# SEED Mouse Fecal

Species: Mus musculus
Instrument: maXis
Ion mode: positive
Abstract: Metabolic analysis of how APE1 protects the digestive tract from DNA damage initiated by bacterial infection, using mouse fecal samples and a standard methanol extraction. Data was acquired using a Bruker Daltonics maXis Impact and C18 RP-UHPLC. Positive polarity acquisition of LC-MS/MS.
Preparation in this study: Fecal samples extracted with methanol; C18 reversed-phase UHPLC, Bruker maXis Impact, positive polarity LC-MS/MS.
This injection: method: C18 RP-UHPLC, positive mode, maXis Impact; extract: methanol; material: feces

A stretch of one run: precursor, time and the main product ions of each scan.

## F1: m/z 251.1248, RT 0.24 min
high, 40-100%: 101.0084 / 129.0028 / 138.9626 / 143.0185 / 147.0140 / 148.9594 / 156.9744 / 174.9850 / 184.9702 | mid, 10-40%: 82.9980 / 119.0185 / 120.9532 / 130.0050 / 166.9574

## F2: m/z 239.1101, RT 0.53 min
high, 40-100%: 179.0556 | mid, 10-40%: 136.0746 / 165.0547 / 224.0901 | low, 0-10%: 91.0539 / 119.0479 / 123.0450 / 123.0803 / 137.0778 / 146.0587 / 148.0758 / 180.0577 / 193.0721 / 239.1118

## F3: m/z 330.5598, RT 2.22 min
high, 40-100%: 162.0546 | mid, 10-40%: 84.0809 / 202.0176 / 208.0588 / 246.0072 / 264.0177 / 268.1887 / 282.0272 / 282.1793 | low, 0-10%: 110.0704 / 130.0858 / 163.0575 / 236.0201 / 238.0381

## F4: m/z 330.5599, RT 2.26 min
high, 40-100%: 162.0542 | mid, 10-40%: 202.0167 / 208.0590 / 246.0070 / 264.0166 / 268.1916 / 282.0272 | low, 0-10%: 84.0808 / 144.0432 / 163.0566 / 200.0020 / 206.0104 / 220.0289 / 238.0379

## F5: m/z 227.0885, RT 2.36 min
high, 40-100%: 162.0545 | mid, 10-40%: 133.0744 / 143.0713 / 144.0453 / 156.0771 / 158.0969 / 202.0142 / 210.0442 | low, 0-10%: 116.0518 / 121.0998 / 163.0594 / 168.0763 / 174.0222 / 207.0746

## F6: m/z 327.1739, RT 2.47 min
high, 40-100%: 280.1650 | mid, 10-40%: 110.0708 / 233.0356 / 246.0436 / 260.0232 / 261.0304 / 262.1531 / 279.9950 / 281.1673 / 295.0188 / 308.0269 | low, 0-10%: 232.0263 / 264.0006 / 265.0065

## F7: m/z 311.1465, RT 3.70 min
high, 40-100%: 147.0435 | mid, 10-40%: 91.0556 / 110.0698 / 119.0487 / 148.0467 / 311.1450 | low, 0-10%: 107.0490 / 119.0849 / 120.0805 / 145.0999 / 154.0847 / 161.0936 / 168.1009 / 249.1455

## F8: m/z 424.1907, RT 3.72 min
high, 40-100%: 180.1015 | mid, 10-40%: 124.0754 / 147.0441 / 181.1040 | low, 0-10%: 84.0803 / 86.0956 / 110.0706 / 120.0810 / 123.0430 / 138.0915 / 188.0698 / 218.0469 / 292.2275 / 303.1693

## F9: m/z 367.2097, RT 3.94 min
high, 40-100%: 367.2092 | mid, 10-40%: 107.0852 / 110.0700 / 119.0845 / 121.1003 / 131.0870 / 137.0577 / 145.1014 / 147.1194 / 148.0767 / 171.1149 / 209.1362 / 281.1212 / 365.1973

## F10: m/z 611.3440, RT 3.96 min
high, 40-100%: 344.1720 / 345.1806 / 470.2645 / 486.2614 / 611.3444 | mid, 10-40%: 343.1649 / 346.1851 / 466.2339 / 471.2692 / 484.2437 / 487.2639 / 609.3281 | low, 0-10%: 166.0863 / 485.2493

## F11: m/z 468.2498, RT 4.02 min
high, 40-100%: 110.0709 / 156.0760 / 344.1732 | mid, 10-40%: 285.1594 / 343.1650 / 345.1773 / 468.2503 | low, 0-10%: 109.1006 / 157.0771 / 180.1022 / 271.1425 / 286.1631 / 346.1805 / 466.2906

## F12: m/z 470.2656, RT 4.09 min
high, 40-100%: 345.1810 | mid, 10-40%: 110.0709 / 156.0761 / 166.0858 / 180.1014 / 181.1049 / 344.1739 / 346.1848 / 468.3071 / 470.2646 | low, 0-10%: 124.0757 / 126.0906 / 285.1597 / 303.1705

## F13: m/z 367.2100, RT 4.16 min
high, 40-100%: 367.2090 | mid, 10-40%: 107.0844 / 131.0855 / 145.1010 / 147.1164 / 149.0958 / 157.1006 / 159.1172 / 311.2012 / 351.0971 / 365.1956 | low, 0-10%: 95.0851 / 146.0598 / 329.2108

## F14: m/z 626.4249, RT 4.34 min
high, 40-100%: 623.0323 | mid, 10-40%: 327.1673 / 466.2337 / 467.2409 / 468.2478 / 541.0086 / 591.3171 / 624.0331 / 626.4225 | low, 0-10%: 180.1008 / 227.1739 / 298.2117 / 301.1524 / 592.3207

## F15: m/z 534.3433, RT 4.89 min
high, 40-100%: 362.2322 | mid, 10-40%: 344.2213 / 363.2357 | low, 0-10%: 144.1018 / 168.1025 / 241.1906 / 345.2263 / 364.2390 / 531.3619 / 534.3426

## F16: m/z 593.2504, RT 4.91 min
high, 40-100%: 165.0183 / 301.0691 / 466.1489 | mid, 10-40%: 168.1017 / 180.1016 / 301.1538 / 303.1679 / 330.0971 / 343.1652 / 344.1726 / 345.1786 / 466.2325 / 467.1523 / 591.3202

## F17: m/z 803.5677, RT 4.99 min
high, 40-100%: 341.2474 / 359.2578 | mid, 10-40%: 342.2507 / 360.2612 | low, 0-10%: 159.1163 / 323.2368 / 343.2538 / 355.2627 / 356.2665 / 373.2735 / 374.2764 / 377.2684

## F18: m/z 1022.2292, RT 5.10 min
high, 40-100%: 355.2629 / 373.2734 / 391.2841 | mid, 10-40%: 356.2665 / 374.2771 / 392.2873 | low, 0-10%: 159.1162 / 337.2522 / 338.2556 / 357.2697 / 375.2802 / 393.2900 / 817.5831 / 818.5867

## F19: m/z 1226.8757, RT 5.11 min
high, 40-100%: 355.2629 / 373.2734 / 391.2839 | mid, 10-40%: 356.2659 / 374.2769 / 392.2874 / 817.5823 | low, 0-10%: 337.2522 / 375.2799 / 393.2899 / 818.5862

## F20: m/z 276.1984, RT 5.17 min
high, 40-100%: 201.0457 | mid, 10-40%: 173.0506 / 219.0563 | low, 0-10%: 81.0704 / 93.0700 / 95.0858 / 121.1000 / 163.1467 / 171.0360 / 183.0367 / 202.0481

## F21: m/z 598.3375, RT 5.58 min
high, 40-100%: 162.0541 / 208.0592 | mid, 10-40%: 163.0572 / 180.1013 / 190.0488 | low, 0-10%: 146.0589 / 191.0529 / 209.0620 / 355.2620

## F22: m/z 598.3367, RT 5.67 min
high, 40-100%: 162.0540 / 208.0592 | mid, 10-40%: 163.0576 / 190.0489 | low, 0-10%: 191.0520 / 209.0625 / 337.2529 / 355.2625

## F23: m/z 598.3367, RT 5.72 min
high, 40-100%: 162.0539 / 208.0596 | mid, 10-40%: 190.0488 | low, 0-10%: 163.0571 / 180.1006 / 191.0530 / 209.0638 / 355.2617 / 595.3430

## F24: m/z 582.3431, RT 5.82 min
high, 40-100%: 146.0593 / 174.0540 / 192.0643 | low, 0-10%: 128.0486 / 147.0623 / 162.0536 / 175.0578 / 193.0683 / 337.2500 / 355.2631 / 579.3508

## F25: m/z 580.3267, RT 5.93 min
high, 40-100%: 146.0591 / 162.0537 / 174.0539 / 192.0644 / 355.2628 | mid, 10-40%: 147.0615 / 163.0565 / 190.0489 / 208.0588 / 267.1189 / 335.2211 / 356.2669 / 577.3347 / 578.3345

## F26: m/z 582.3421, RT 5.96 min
high, 40-100%: 146.0592 / 174.0538 / 192.0645 | low, 0-10%: 128.0488 / 147.0626 / 162.0545 / 175.0564 / 190.0486 / 193.0678 / 208.0592 / 337.2523 / 355.2631 / 356.2657 / 579.3478

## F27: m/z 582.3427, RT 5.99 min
high, 40-100%: 146.0589 / 174.0536 / 192.0645 | mid, 10-40%: 147.0628 / 162.0540 | low, 0-10%: 128.0486 / 147.1146 / 175.0574 / 190.0506 / 193.0672 / 208.0580 / 355.2616 / 579.3494 / 580.3508

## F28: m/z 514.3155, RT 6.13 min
high, 40-100%: 124.0384 / 184.0723 | mid, 10-40%: 104.1074 / 511.3040 / 514.3171 | low, 0-10%: 123.0417 / 125.0436 / 137.0569 / 147.1150 / 181.0815 / 255.1162 / 355.2625 / 476.3490 / 512.3158

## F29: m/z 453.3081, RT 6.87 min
high, 40-100%: 453.3036 | mid, 10-40%: 115.0367 | low, 0-10%: 81.0685 / 95.0833 / 137.0560 / 151.0748 / 165.0913 / 177.0889 / 179.0681 / 179.1080 / 205.1214 / 209.0778 / 317.2465 / 397.2737

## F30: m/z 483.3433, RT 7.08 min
high, 40-100%: 483.3421 | mid, 10-40%: 123.0430 / 341.3034 / 481.2898 | low, 0-10%: 163.0735 / 165.0868 / 177.0512 / 195.0999 / 209.0772 / 219.1366 / 223.0931 / 237.1477 / 281.1352 / 293.1345

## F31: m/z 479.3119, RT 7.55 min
high, 40-100%: 479.3109 | mid, 10-40%: 395.2530 | low, 0-10%: 123.0404 / 137.0553 / 164.0724 / 165.0926 / 187.0364 / 193.0803 / 253.1432 / 327.1918 / 396.2568 / 461.2960 / 477.2997 / 477.3524

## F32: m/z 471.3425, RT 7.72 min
high, 40-100%: 471.3400 | mid, 10-40%: 123.0403 | low, 0-10%: 97.0629 / 137.0569 / 163.1411 / 181.0816 / 193.0808 / 195.0981 / 209.0774 / 237.1092 / 321.2680 / 325.1601 / 335.2547 / 469.3061

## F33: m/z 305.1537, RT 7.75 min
high, 40-100%: 305.1558 | mid, 10-40%: 79.0543 / 81.0312 / 93.0685 / 109.0632 / 123.0771 / 151.1085 / 211.1696 / 225.1853 | low, 0-10%: 81.0694 / 95.0835 / 119.0828 / 165.1256 / 197.1469

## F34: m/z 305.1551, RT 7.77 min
high, 40-100%: 305.1552 | mid, 10-40%: 93.0697 / 95.0840 / 97.0262 / 109.0653 / 133.1012 / 180.0998 / 225.1851 | low, 0-10%: 97.0656 / 97.0987 / 131.0815 / 151.1117 / 253.2140

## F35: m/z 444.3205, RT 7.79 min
high, 40-100%: 151.0742 / 191.1055 | mid, 10-40%: 205.1214 | low, 0-10%: 81.0712 / 105.0706 / 123.0397 / 123.0795 / 152.0776 / 165.0882 / 177.0878 / 192.1091 / 197.0735 / 206.1239 / 219.1394

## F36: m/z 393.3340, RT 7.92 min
high, 40-100%: 123.0431 | mid, 10-40%: 124.0462 | low, 0-10%: 137.0568 / 191.0645 / 193.0847 / 209.0776 / 263.1226 / 277.1670 / 361.2708 / 375.3310 / 391.2062 / 391.2562

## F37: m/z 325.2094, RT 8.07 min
high, 40-100%: 323.2920 | mid, 10-40%: 325.2063 | low, 0-10%: 91.0538 / 95.0847 / 109.0991 / 121.0632 / 123.0411 / 123.0811 / 123.1152 / 133.0994 / 193.0808 / 195.0927 / 225.1821 / 323.1401

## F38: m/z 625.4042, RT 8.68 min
high, 40-100%: 622.0250 | mid, 10-40%: 540.0033 / 623.0287 | low, 0-10%: 393.9679 / 455.9843 / 475.9914 / 477.9850 / 558.0135 / 625.4025

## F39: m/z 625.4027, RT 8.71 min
high, 40-100%: 622.0249 | mid, 10-40%: 540.0027 / 623.0280 | low, 0-10%: 393.9677 / 413.9740 / 455.9847 / 475.9898 / 477.9858 / 541.0074 / 558.0135 / 625.3998

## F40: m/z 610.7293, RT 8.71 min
high, 40-100%: 610.7275 | mid, 10-40%: 200.9508 | low, 0-10%: 123.0410 / 179.0641 / 181.0799 / 193.0793 / 197.0741 / 251.1228 / 253.1406 / 255.1148 / 293.1332 / 336.9226 / 365.1943 / 381.1801

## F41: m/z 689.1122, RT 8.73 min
high, 40-100%: 689.1104 | low, 0-10%: 123.0394 / 137.0557 / 177.1103 / 181.0796 / 193.0833 / 195.0984 / 197.0791 / 237.1055 / 311.1417 / 329.1538 / 337.2482 / 355.2579 / 687.5172

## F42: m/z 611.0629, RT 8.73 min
high, 40-100%: 611.0624 | mid, 10-40%: 123.0393 / 200.9491 / 253.1382 | low, 0-10%: 137.0578 / 149.1301 / 179.0624 / 181.0823 / 197.0726 / 279.1196 / 295.1486 / 336.9284 / 527.3276 / 609.3106

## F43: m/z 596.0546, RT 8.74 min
high, 40-100%: 596.0521 | mid, 10-40%: 123.0403 | low, 0-10%: 137.0549 / 179.0663 / 181.0810 / 184.8878 / 209.0749 / 221.1106 / 235.1276 / 237.1062 / 295.1544 / 311.1442 / 312.3214 / 593.3835

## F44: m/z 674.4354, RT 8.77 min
high, 40-100%: 674.4340 | low, 0-10%: 123.0402 / 137.0554 / 197.0752 / 200.9490 / 211.0919 / 237.1071 / 255.1165 / 295.1488 / 369.1822 / 670.9441 / 671.4636 / 671.7466 / 672.4385

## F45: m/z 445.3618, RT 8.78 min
high, 40-100%: 445.3624 | mid, 10-40%: 443.3514 | low, 0-10%: 123.0391 / 137.0544 / 181.0816 / 184.8871 / 197.0780 / 209.0762 / 237.1076 / 255.1210 / 283.1121 / 295.1476 / 389.3025 / 443.2200

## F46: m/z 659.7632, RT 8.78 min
high, 40-100%: 659.7578 | low, 0-10%: 123.0387 / 137.0553 / 181.0808 / 193.0809 / 195.0986 / 197.0767 / 237.1049 / 252.8748 / 253.1008 / 656.4150 / 656.7418 / 657.4174 / 657.4627

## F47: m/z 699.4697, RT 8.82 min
high, 40-100%: 699.4720 | low, 0-10%: 123.0406 / 137.0557 / 179.0661 / 223.0924 / 226.9511 / 237.1087 / 255.1168 / 367.1674 / 674.1008 / 674.4340 / 674.7691 / 697.4341 / 697.9454

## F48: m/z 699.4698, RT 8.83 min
high, 40-100%: 699.4709 | low, 0-10%: 123.0398 / 137.0551 / 193.0829 / 195.0977 / 209.0771 / 226.9507 / 235.1283 / 253.1022 / 255.1165 / 674.0984 / 674.4331 / 674.7793 / 697.4333

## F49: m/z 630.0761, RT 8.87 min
high, 40-100%: 630.0744 | mid, 10-40%: 628.3967 | low, 0-10%: 123.0399 / 137.0553 / 179.0656 / 181.0829 / 193.0815 / 195.0979 / 197.0726 / 237.1058 / 255.1131 / 329.1554 / 627.3807 / 627.4620

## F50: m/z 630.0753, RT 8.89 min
high, 40-100%: 630.0751 | mid, 10-40%: 123.0397 / 628.3923 | low, 0-10%: 137.0567 / 158.9636 / 181.0809 / 195.0996 / 197.0764 / 251.1198 / 323.1444 / 329.1558 / 627.3251 / 627.3563 / 627.4528

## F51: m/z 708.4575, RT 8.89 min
high, 40-100%: 708.4590 | low, 0-10%: 123.0397 / 137.0561 / 177.0867 / 179.0992 / 193.0771 / 197.0788 / 209.0755 / 237.1080 / 255.1202 / 705.4340 / 705.4968 / 706.4373 / 706.9501

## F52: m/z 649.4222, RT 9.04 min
high, 40-100%: 649.4210 | low, 0-10%: 123.0396 / 164.9206 / 181.0825 / 197.0759 / 211.0938 / 223.0943 / 237.1082 / 320.8609 / 329.1548 / 646.4542 / 647.4068 / 647.4977 / 647.7218

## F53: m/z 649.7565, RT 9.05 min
high, 40-100%: 649.7548 | low, 0-10%: 123.0412 / 137.0560 / 164.9200 / 181.0797 / 197.0766 / 209.0768 / 223.0938 / 239.1245 / 263.1581 / 311.1458 / 329.1538 / 632.1545 / 647.4679

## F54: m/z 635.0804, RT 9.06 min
high, 40-100%: 635.0803 | mid, 10-40%: 632.1494 / 632.3983 / 632.6542 | low, 0-10%: 123.0388 / 158.9630 / 197.0768 / 226.9499 / 294.8643 / 329.1528 / 631.8943 / 632.9056 / 633.1473 / 633.4600

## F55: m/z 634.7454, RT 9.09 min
high, 40-100%: 634.7461 | mid, 10-40%: 631.8960 / 632.1525 / 632.4031 | low, 0-10%: 123.0405 / 181.0779 / 193.0815 / 197.0775 / 294.8624 / 621.1439 / 631.4831 / 632.6500 / 632.8970 / 633.1436

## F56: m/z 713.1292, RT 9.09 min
high, 40-100%: 713.1304 | low, 0-10%: 123.0391 / 133.0846 / 163.0727 / 177.0863 / 181.0793 / 197.0764 / 211.0937 / 237.1062 / 253.1030 / 710.4401 / 711.2545 / 711.4427 / 711.5054

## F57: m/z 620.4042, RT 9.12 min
high, 40-100%: 540.0028 / 620.4042 | mid, 10-40%: 393.9666 / 413.9747 / 415.9721 / 455.9832 / 475.9902 / 477.9864 / 541.0056 / 558.0131 | low, 0-10%: 289.9406 / 331.9502 / 333.9479 / 351.9585

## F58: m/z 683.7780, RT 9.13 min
high, 40-100%: 683.7784 | low, 0-10%: 123.0387 / 137.0577 / 193.0824 / 195.0968 / 197.0762 / 235.1292 / 237.1063 / 251.1207 / 325.1619 / 385.1784 / 680.1813 / 681.3715 / 681.4210

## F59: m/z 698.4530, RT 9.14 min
high, 40-100%: 698.4531 | low, 0-10%: 123.0392 / 137.0541 / 181.0825 / 193.0784 / 195.0999 / 197.0757 / 226.9530 / 237.1077 / 253.1047 / 337.1607 / 679.6815 / 695.4335 / 695.5308

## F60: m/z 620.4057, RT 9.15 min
high, 40-100%: 477.9844 / 540.0016 | mid, 10-40%: 331.9526 / 393.9680 / 413.9744 / 415.9717 / 455.9844 / 475.9912 / 541.0023 / 558.0123 / 620.4029 | low, 0-10%: 351.9568 / 478.9819 / 617.4705
